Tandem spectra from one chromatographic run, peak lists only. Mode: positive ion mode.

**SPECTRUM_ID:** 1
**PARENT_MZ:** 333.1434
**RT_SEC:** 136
  peak_mz      Int.
  95.0469        31
 115.9592        38
 139.0356        17
 149.0649       100
 167.0770        45
 182.1253        21
 189.0730        46
 194.1217        45
 205.0979        96
 276.2260        23
 287.0728        44
 288.0958        30
 295.1313        33
 301.0961        26
 317.1330        21
 318.1068        28
 330.2000        17
 331.2119        22

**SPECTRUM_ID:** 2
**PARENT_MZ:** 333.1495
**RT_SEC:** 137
  peak_mz      Int.
  85.0270        18
 132.0999        14
 149.0609        40
 157.0875        18
 167.0647        15
 185.1300        14
 225.1119        18
 232.1726        12
 239.0718         9
 249.1135        25
 273.0790        22
 289.0367        13
 299.0736        10
 303.1234        15
 311.1999        10
 331.1469        15
 331.2052        19
 333.1485       100

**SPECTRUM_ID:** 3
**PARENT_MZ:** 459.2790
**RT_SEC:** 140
  peak_mz      Int.
 117.0138        25
 129.0500        25
 133.0833       100
 167.0775        21
 167.1056        29
 177.1092        63
 221.1385        19
 245.0916        15
 257.0570        24
 262.1608        14
 279.1242        18
 318.1946        15
 337.1347        14
 419.1829        12
 423.9985         9
 443.2072        16
 457.2447        19
 459.2741        74

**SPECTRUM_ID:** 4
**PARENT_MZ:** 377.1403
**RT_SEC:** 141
  peak_mz      Int.
 191.0696         9
 227.0389        10
 241.1443         8
 254.2060        11
 293.0186         7
 304.1252         9
 305.1711        14
 313.2146         6
 318.2231         6
 319.1391         9
 331.1378         9
 331.1705         6
 338.1720        12
 349.1725         7
 354.1261         6
 355.2179         9
 375.2070         8
 377.1440       100

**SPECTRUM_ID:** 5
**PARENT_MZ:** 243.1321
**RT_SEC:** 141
  peak_mz      Int.
 112.0817        92
 157.1249        87
 183.0968        86
 197.1269        83
 200.9431        76
 213.0741        70
 226.0271       100
 226.1232        19
 227.1739        65

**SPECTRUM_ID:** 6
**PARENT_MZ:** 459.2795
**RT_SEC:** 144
  peak_mz      Int.
  89.0598        33
 117.0886        11
 133.0866        42
 177.1118        22
 178.1216        11
 205.1091        10
 239.1519        15
 249.1139        11
 265.1626        23
 309.2017        18
 325.2060        11
 353.2149        10
 377.1678        10
 385.1990        11
 399.0418         9
 411.1827         9
 415.2466        33
 459.2736       100

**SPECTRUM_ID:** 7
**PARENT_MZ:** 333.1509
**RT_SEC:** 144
  peak_mz      Int.
 149.0623        17
 201.1293         4
 213.1801         3
 220.1128         4
 233.1513         4
 239.1506         4
 275.2039         2
 298.1408         2
 303.0770         5
 304.1885         5
 315.1460         6
 331.0848         2
 331.2137         5
 333.1520       100

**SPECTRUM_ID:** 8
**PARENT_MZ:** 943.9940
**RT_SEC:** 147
  peak_mz      Int.
 163.0721        13
 298.1387         6
 362.2039         7
 419.1060         9
 423.1207         6
 461.1895         5
 483.1862        28
 484.1815         7
 485.1992        11
 499.1438         7
 508.1812         7
 579.1464         9
 593.0753         7
 681.1016         8
 790.0269         6
 915.2455         5
 923.0582         7
 943.9919       100

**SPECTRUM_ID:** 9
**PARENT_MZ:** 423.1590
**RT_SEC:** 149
  peak_mz      Int.
 127.0720        19
 141.1036        17
 187.0374         9
 205.0410        11
 251.0889        15
 260.1455        10
 289.1660        10
 293.2117        11
 319.1347        15
 331.1889        10
 359.2104        19
 363.1642        16
 364.1498        11
 405.2111        10
 407.1672        10
 414.7275         9
 421.1690       100
 423.1585        72

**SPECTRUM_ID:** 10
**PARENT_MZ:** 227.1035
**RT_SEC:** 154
  peak_mz      Int.
 111.0766         6
 120.0454        21
 149.0409        18
 149.1389        26
 160.0485         5
 177.0509        20
 191.1747        23
 204.9651        20
 207.9630         7
 208.2163        26
 209.1566        34
 209.1845         7
 209.2397        10
 217.0703        13
 227.1030       100

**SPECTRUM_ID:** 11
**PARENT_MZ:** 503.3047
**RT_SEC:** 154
  peak_mz      Int.
  89.0606        28
 117.0924        12
 133.0880        57
 175.0911        11
 177.1092        39
 221.1353        16
 222.1535        12
 265.1647        13
 279.1635        14
 283.1753        16
 316.0313        12
 397.2390        13
 437.2379        19
 441.2498        12
 441.2831        11
 459.2428        17
 469.1488        11
 503.2979       100

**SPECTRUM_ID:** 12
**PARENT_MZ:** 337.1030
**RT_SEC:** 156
  peak_mz      Int.
  86.0953        16
 109.1025        14
 112.0516        10
 191.1194         9
 233.1196         5
 249.1128        11
 278.2081         6
 309.1336         8
 309.2087         6
 315.1984        11
 318.2136        12
 331.2155         9
 335.2247         6
 335.2653         9
 337.1031       100

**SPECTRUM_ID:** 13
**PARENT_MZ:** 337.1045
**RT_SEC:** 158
  peak_mz      Int.
 133.0865        26
 155.0694        13
 183.0522        23
 205.1202        15
 208.9820        20
 234.0529        15
 254.0403        17
 255.0766        17
 273.2583        13
 287.1844        15
 307.1911        17
 312.2008        20
 314.1566        29
 315.1613        16
 329.1902        28
 335.1909        15
 335.2205        16
 337.0999       100

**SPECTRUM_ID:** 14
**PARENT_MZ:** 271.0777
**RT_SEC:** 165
  peak_mz      Int.
 152.0610         5
 161.1304         4
 165.0233         3
 167.1497         3
 174.0794         4
 183.0732         4
 188.1581         3
 189.0437         3
 207.0480         6
 218.1047         6
 229.2153        13
 229.2560         4
 230.2213         3
 233.0654         4
 234.2437         4
 249.1155        10
 253.0914         3
 271.0796       100

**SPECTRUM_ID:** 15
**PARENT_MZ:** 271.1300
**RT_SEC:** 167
  peak_mz      Int.
 155.1413        23
 207.0546       100
 211.0181        39
 211.0994        30
 211.2080        99
 221.1576        39
 229.2125        35
 249.1081        12
 251.0782        53
 251.2326        39
 252.1604        27

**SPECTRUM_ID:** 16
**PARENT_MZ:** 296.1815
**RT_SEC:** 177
  peak_mz      Int.
  89.0582       100
 103.0719        27
 107.0850        19
 109.0635        21
 109.0986        20
 133.0839        69
 139.0414        48
 140.0466        17
 153.0529        16
 177.1126        38
 178.1131        14
 200.1276        17
 207.0838        18
 213.0110        21
 237.2223        32
 256.2401        18
 277.2230        19
 279.2322        25

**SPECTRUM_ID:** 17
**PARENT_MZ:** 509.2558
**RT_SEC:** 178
  peak_mz      Int.
 181.0465        18
 199.0560         8
 219.1046         6
 223.0518         4
 252.0890         6
 267.1573       100
 268.1571        20
 283.1502         4
 287.1101         6
 297.1047         5
 309.1388         5
 343.1067         6
 397.0362         6
 434.1628         5
 464.1345         5
 507.2508         6
 509.2557        83

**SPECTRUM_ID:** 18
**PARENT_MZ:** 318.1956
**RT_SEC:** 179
  peak_mz      Int.
  89.0599        49
  90.0642         8
 131.0713        13
 133.0862       100
 155.1009         8
 164.0977         6
 167.0302         8
 177.1124        71
 178.1181         5
 195.1203         8
 201.1196         7
 221.1344        10
 229.1485         6
 240.0863         6
 265.1461        10
 275.0860         5
 284.1826         7
 309.1849         6

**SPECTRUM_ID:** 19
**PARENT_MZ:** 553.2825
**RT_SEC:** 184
  peak_mz      Int.
  81.0342        21
 124.9908        10
 133.0871        13
 164.0757        17
 177.0881        15
 193.0838        10
 230.0927        10
 250.1427        11
 299.1511        12
 313.0583        11
 319.9233        10
 337.1077        12
 364.1672        16
 375.1923        11
 389.1538        11
 492.1909        13
 551.1926        14
 553.2783       100

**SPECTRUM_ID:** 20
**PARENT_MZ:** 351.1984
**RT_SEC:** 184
  peak_mz      Int.
  89.0587       100
 124.0934        20
 130.0679        21
 131.0518        24
 133.0835        95
 134.0849        18
 144.0767        29
 161.0637        17
 177.1119        81
 178.1043        18
 179.0540        17
 183.0217        21
 221.1346        16
 239.1461        20
 281.1551        17
 283.1762        16
 287.1479        20
 327.1609        18

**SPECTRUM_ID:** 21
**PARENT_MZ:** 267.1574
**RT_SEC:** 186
  peak_mz      Int.
  99.0434        14
 111.0788         8
 145.0947        12
 150.1346        16
 153.1642        13
 158.1254        15
 161.1344        13
 192.1073         9
 197.1154         9
 205.0946         9
 209.1155        18
 209.1852        12
 210.1214        16
 227.1905         8
 249.1378        18
 251.2381        11
 265.0515         8
 267.1538       100

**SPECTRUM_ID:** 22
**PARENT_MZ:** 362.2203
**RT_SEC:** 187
  peak_mz      Int.
  89.0600        62
  90.0593        18
 117.0907         6
 133.0858       100
 151.0895         5
 163.0730         5
 175.0962         5
 177.1107        63
 221.1380        12
 239.1503         8
 246.1504         8
 247.0967         8
 283.0243         5
 283.1736        10
 324.2168         8
 326.1942         6
 327.2143         8
 338.1819         4

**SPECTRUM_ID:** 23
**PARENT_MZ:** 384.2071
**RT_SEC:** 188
  peak_mz      Int.
  89.0594        74
 107.0684        12
 133.0827       100
 155.0990        21
 166.0863        15
 177.1109        48
 199.0909        16
 199.1254        18
 207.0961        12
 221.1384        14
 287.1478        15
 325.2751        13
 327.1971        13
 332.1242        13
 337.1527        13
 353.2065        15
 365.1885        13
 384.2014        59

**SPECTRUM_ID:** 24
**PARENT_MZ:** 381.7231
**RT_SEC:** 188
  peak_mz      Int.
  89.0581        73
  90.0604        17
 103.0395        18
 131.0721        20
 133.0860        76
 161.1362        21
 173.1322        17
 177.0896        20
 177.1134       100
 183.0752        16
 191.0941        21
 207.0608        15
 233.0715        18
 255.1441        15
 263.1362        16
 294.1042        17
 323.1781        16
 373.2206        19

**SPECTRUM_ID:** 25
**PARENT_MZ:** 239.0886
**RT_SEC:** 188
  peak_mz      Int.
  83.0867        10
  95.0816         8
 109.0997        11
 136.9915         8
 210.0361        10
 239.0858       100

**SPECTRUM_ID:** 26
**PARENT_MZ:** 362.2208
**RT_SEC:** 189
  peak_mz      Int.
  89.0571        23
 102.0675        26
 115.0743        18
 133.0860       100
 151.1058        25
 163.0699        30
 177.1124        45
 209.1590        29
 219.1291        22
 221.1459        24
 223.0716        23
 227.1320        16
 283.1740        28
 289.1711        18
 301.1320        17
 308.2154        17
 326.2352        26
 362.2218        21

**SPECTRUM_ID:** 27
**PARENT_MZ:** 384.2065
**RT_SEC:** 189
  peak_mz      Int.
  89.0604        78
 133.0858       100
 176.1075         9
 177.1117        24
 181.0511        20
 187.1132        11
 196.1334        11
 221.1439        11
 227.0925        10
 232.1322        11
 233.1133        10
 239.1291        10
 250.9984        10
 309.1884        10
 323.1668        12
 345.1363        10
 373.2072        12
 382.2291        15

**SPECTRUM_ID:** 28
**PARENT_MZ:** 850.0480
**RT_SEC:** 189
  peak_mz      Int.
 149.1007         6
 197.1305         6
 219.1401         7
 248.9164         7
 289.1905         7
 345.2307         7
 404.1493         7
 451.9572         7
 465.2424         7
 545.1396         6
 563.9661         7
 675.9950        20
 676.9827         7
 696.0021         6
 808.0037       100
 809.0085        29
 850.0383        28
 850.0568        33

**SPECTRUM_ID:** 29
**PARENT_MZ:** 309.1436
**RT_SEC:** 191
  peak_mz      Int.
  99.0782         4
 121.0425         7
 135.0848         4
 145.0539         5
 161.1306         4
 164.0983         8
 202.0385         4
 209.1500         5
 228.0963         5
 235.1395         5
 243.1772         7
 251.2342         4
 273.1293         7
 291.1340        40
 292.1306         9
 293.1661         5
 307.1599        26
 309.1476       100

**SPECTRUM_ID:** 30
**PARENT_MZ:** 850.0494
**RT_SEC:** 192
  peak_mz      Int.
 167.1037         5
 177.1146         5
 185.0958         5
 213.1112         6
 233.9068         6
 261.1590         5
 330.9890         6
 333.1795         5
 423.2436         5
 451.9582        13
 523.9596         7
 675.9968        15
 676.9831         5
 807.9984       100
 808.9951        18
 810.0081         5
 847.4246         6
 850.0463        29

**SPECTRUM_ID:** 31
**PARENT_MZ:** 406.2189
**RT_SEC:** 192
  peak_mz      Int.
  81.0688        27
  87.0410        23
  89.0620        52
 133.0870       100
 134.0876        31
 168.0957        22
 177.1153        52
 178.1102        23
 201.1120        19
 221.1349        23
 239.1478        21
 263.1271        19
 283.1742        28
 287.1125        20
 306.1504        24
 314.0595        20
 347.1657        19
 360.1876        19

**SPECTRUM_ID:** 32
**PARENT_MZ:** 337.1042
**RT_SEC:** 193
  peak_mz      Int.
  95.0592         5
 144.1036         8
 235.1158         5
 275.0022         6
 277.0659         5
 277.1557         8
 293.1742         6
 295.1480         6
 314.1385         7
 318.2175         6
 319.1354         5
 319.2870         6
 321.2092        10
 335.1400         9
 335.1828        43
 335.2534         5
 335.3050         4
 337.1034       100

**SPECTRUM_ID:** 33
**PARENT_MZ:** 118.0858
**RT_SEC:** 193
  peak_mz      Int.
 118.0009        12
 118.0860       100

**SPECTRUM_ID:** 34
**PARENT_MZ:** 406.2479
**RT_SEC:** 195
  peak_mz      Int.
  87.0468        47
  89.0594       100
 103.0399        15
 131.0680        26
 133.0869        82
 134.0850        15
 147.0680        18
 155.0991        30
 164.1051        17
 175.0954        14
 177.1108        38
 178.1138        15
 179.0722        35
 192.1309        15
 225.1306        20
 265.1660        16
 281.0869        15
 309.1914        20

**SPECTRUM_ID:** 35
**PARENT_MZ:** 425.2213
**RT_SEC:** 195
  peak_mz      Int.
  89.0584        79
 103.0777        27
 131.0726        17
 133.0834       100
 164.1027        17
 177.1095        25
 203.0368        17
 221.1344        17
 233.0536        19
 238.9826        18
 243.1202        15
 257.1714        19
 267.1531        20
 305.1649        22
 313.3407        21
 339.2061        15
 365.2071        19
 407.1473        22

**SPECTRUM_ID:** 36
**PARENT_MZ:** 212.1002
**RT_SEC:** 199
  peak_mz      Int.
  95.0827        25
 107.0829        23
 137.1421        23
 149.0583       100
 154.9851        23
 167.0159         7
 177.1282        19
 179.0704        16
 193.1261        42
 195.1202        20

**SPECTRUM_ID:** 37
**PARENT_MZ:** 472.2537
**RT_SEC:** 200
  peak_mz      Int.
  89.0595        59
 116.1100        25
 133.0849       100
 177.1106        99
 221.1376        39
 236.1190        22
 245.0559        20
 250.0784        22
 256.0544        19
 267.1503        20
 295.1608        22
 309.0926        18
 327.2051        24
 355.2356        22
 381.2285        23
 469.2396        27
 469.2999        18
 472.2565        84

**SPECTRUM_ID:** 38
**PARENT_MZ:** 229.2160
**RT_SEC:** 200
  peak_mz      Int.
  86.0978        35
 117.0921        28
 125.9640        33
 178.9849        17
 184.1648        18
 187.1049        25
 199.9078        23
 209.1976        42
 229.2152       100

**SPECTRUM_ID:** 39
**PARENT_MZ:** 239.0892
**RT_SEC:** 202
  peak_mz      Int.
 126.0569        11
 163.0779         9
 181.0781        10
 220.2125        19
 223.2006         9
 239.0891       100

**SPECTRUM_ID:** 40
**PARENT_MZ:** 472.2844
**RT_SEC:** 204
  peak_mz      Int.
  89.0589       100
 124.1168        14
 131.0726        27
 133.0853        39
 147.0699        17
 157.0770        15
 159.0806        13
 177.1066        26
 180.1003        15
 193.0410        20
 207.1066        37
 283.1672        16
 337.1012        14
 350.0917        18
 398.2348        15
 437.1591        23
 448.1000        14
 469.2990        25

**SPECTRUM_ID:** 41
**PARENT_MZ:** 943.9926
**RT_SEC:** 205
  peak_mz      Int.
 105.0686        15
 194.1202        14
 211.1463        12
 245.1616        14
 248.1278        10
 272.1704        10
 371.1060        11
 396.2423        19
 409.1959        11
 414.2125        16
 417.2718        13
 419.2333        17
 522.3375        10
 539.2924        11
 729.1447        11
 736.2545        11
 781.3239        10
 943.9891       100

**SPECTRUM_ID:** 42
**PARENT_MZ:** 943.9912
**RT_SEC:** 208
  peak_mz      Int.
 143.0732        10
 167.0774        15
 185.1234        10
 193.1153        11
 209.1466        12
 218.1242        12
 221.1147        11
 239.0713        10
 265.1772        13
 273.1501        10
 325.1208        11
 343.1862        11
 398.2392        11
 427.2523        10
 449.2612        10
 705.0039         9
 734.1431        10
 943.9896       100

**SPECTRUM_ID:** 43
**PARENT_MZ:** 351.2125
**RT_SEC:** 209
  peak_mz      Int.
 122.0660        14
 149.0609        20
 163.0241        16
 167.0670        20
 172.9520        14
 175.0343        10
 184.0703        10
 197.1352         8
 229.0237         9
 251.1202        10
 317.1641         8
 328.1730        11
 331.1849        13
 335.2147         9
 349.1724        15
 349.2192        17
 349.2634         9
 351.2110       100

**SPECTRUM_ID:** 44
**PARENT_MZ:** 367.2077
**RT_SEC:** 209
  peak_mz      Int.
 150.9819        17
 155.0727        18
 179.1069        12
 206.0940        13
 207.0568        12
 211.1346        11
 227.1813        16
 244.1023        12
 250.1142        19
 265.1432        16
 287.1606        17
 307.1369        13
 333.2409        17
 339.1793        16
 347.2144        21
 365.1345        50
 365.1923        43
 367.2122       100

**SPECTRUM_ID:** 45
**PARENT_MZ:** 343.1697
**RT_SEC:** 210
  peak_mz      Int.
 118.8695        11
 123.9277        12
 157.1333        16
 159.0763         4
 163.0729        58
 181.0480        21
 234.0773        13
 261.1789        24
 307.2003        22
 341.0562        11
 341.3484        18
 343.1720       100

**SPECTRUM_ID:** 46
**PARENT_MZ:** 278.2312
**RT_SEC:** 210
  peak_mz      Int.
 127.1120         3
 135.1186         3
 162.1054         5
 171.1322         4
 186.1828        15
 203.0582         5
 209.1507         5
 219.1846         2
 219.2792         1
 220.9265         4
 230.2112         7
 234.1318         3
 257.0428         4
 261.1405         7
 278.2294       100

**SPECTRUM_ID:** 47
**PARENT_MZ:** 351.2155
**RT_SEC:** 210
  peak_mz      Int.
 159.0816        12
 167.0705         9
 205.1358         8
 215.1355         9
 217.1299        10
 265.1486         4
 271.1764        11
 311.2005         6
 327.1520         7
 331.1913         6
 334.1988         4
 335.2207        11
 345.2260        11
 349.1967        23
 351.2121       100

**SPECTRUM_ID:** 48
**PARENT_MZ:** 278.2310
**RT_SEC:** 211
  peak_mz      Int.
 111.1112         2
 129.0561         4
 161.1298         3
 166.1059         8
 186.1842        12
 203.0804         4
 217.1023         3
 221.1157         6
 230.2157         5
 231.2277         3
 254.3112         4
 254.8979         2
 255.9951         1
 260.2228         4
 261.1322         6
 273.1463         3
 278.2304       100

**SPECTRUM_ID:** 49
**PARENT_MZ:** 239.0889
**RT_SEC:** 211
  peak_mz      Int.
  95.0796        33
 100.9027         4
 123.0436        20
 137.1277        21
 141.0922        30
 153.0895        22
 200.2000        20
 203.1078        20
 211.9287        22
 221.1516        13
 239.0910       100

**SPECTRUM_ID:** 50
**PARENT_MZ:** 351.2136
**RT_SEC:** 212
  peak_mz      Int.
 144.9624        13
 161.0988        16
 163.0697        17
 165.0921        15
 173.1116        14
 211.0987        14
 230.1312        10
 273.1812        18
 287.1659        13
 307.1248        11
 317.2505        15
 333.2007        40
 334.2014        14
 335.1717        17
 349.1013        11
 349.1586        17
 349.1879        18
 351.2097       100

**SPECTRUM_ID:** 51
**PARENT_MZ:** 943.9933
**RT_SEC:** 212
  peak_mz      Int.
 119.0836        22
 133.0678        25
 141.0914        19
 175.1152        21
 179.1113        38
 219.1436        50
 245.1530        25
 262.1352        20
 273.1503        24
 333.2036        22
 339.1200        19
 341.2354        24
 347.1130        22
 507.3331        28
 556.7718        23
 589.0697        22
 703.2396        24
 943.9924       100

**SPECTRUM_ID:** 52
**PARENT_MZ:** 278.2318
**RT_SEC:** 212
  peak_mz      Int.
  95.0861        10
 149.0285         7
 155.1101         5
 157.0663         7
 165.0907         5
 166.1114         4
 167.0370         7
 173.1369         6
 179.1134         5
 234.1300         4
 238.0501         4
 241.1429         4
 260.1962         4
 260.2145         7
 261.1956         5
 261.2289         5
 278.2348       100

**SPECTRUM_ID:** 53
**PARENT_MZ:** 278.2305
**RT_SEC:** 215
  peak_mz      Int.
 127.0112        36
 127.0710        16
 159.1142        17
 166.0796        12
 183.1381        10
 186.1844        16
 201.1100        16
 203.0257       100
 204.0823        11
 213.1510        16
 223.1327        23
 237.1414        13
 239.2171         7
 242.1486        15

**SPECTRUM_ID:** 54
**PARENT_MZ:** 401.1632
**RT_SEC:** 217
  peak_mz      Int.
  87.0465        53
  93.0717        72
 108.0484        54
 177.1142        75
 204.0717        47
 217.0913        52
 232.1124        50
 233.0721        70
 247.1384        55
 259.0670        52
 272.0699        51
 273.1020        55
 275.0939        54
 296.1168        48
 339.1524        54
 351.1229        61
 383.1602        47
 399.3487       100

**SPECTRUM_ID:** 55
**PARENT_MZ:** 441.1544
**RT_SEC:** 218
  peak_mz      Int.
  86.0949        23
  89.0551        36
 102.0687        29
 133.0873        69
 155.0997        26
 177.1127        25
 203.0835        29
 209.0668        23
 221.1291        26
 240.1620        36
 241.0675        24
 255.0928        26
 313.2010        23
 359.1557        23
 370.1968        26
 437.2370        23
 439.2865        26
 441.1580       100

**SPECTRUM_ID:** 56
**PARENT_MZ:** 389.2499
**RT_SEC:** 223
  peak_mz      Int.
 110.0675        11
 130.0845         6
 191.1470         9
 193.0498        13
 209.1560        14
 223.1457        11
 282.1849         8
 301.8309        11
 307.1522         8
 329.1395         8
 336.0899         7
 336.2256         6
 348.1696        12
 353.2298        13
 355.1981         6
 372.1386         7
 387.1496        10
 389.2472       100

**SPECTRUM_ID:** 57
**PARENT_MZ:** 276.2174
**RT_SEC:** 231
  peak_mz      Int.
 135.1169        14
 147.1208         8
 165.0947        11
 199.1021         9
 217.1385         7
 229.0454        16
 229.1729        15
 229.9902        16
 230.1249         7
 241.1436         8
 257.1993        15
 258.2472        12
 274.0898        10
 276.2198       100

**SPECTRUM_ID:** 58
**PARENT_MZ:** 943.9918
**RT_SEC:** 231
  peak_mz      Int.
  97.0247        17
 173.0937        27
 183.0992        17
 216.1132        24
 253.1481        16
 263.1676        19
 297.1787        17
 307.1480        15
 313.1719        19
 325.1693        18
 337.2114        16
 430.1352        16
 443.2963        17
 473.2881        20
 539.3167        20
 631.1492        26
 789.2659        16
 943.9787       100

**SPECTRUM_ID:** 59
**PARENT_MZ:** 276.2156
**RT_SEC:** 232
  peak_mz      Int.
  87.0494        16
 173.0831         8
 186.1797         9
 199.1328        11
 215.1299        10
 222.1603         7
 257.2104         9
 259.1150        11
 260.1678         4
 266.1410         3
 273.1331         9
 276.2148       100

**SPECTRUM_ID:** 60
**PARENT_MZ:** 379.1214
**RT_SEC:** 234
  peak_mz      Int.
 131.0774        24
 149.0587        18
 151.0555        18
 187.1152        37
 227.0887        18
 229.1429        54
 293.1755        25
 301.1815        20
 307.1559        25
 321.1717        18
 341.2815        20
 347.2159        26
 356.1810        16
 361.2359        26
 362.2849        16
 365.1093        23
 377.1988        18
 379.1180       100

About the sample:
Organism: Homo sapiens
Mass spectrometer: maXis
Preparation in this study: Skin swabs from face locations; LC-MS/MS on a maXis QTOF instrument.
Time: day 14, 84 hours after use
Treatment: Colgate facial cleanser
Material: facial skin swab
Study: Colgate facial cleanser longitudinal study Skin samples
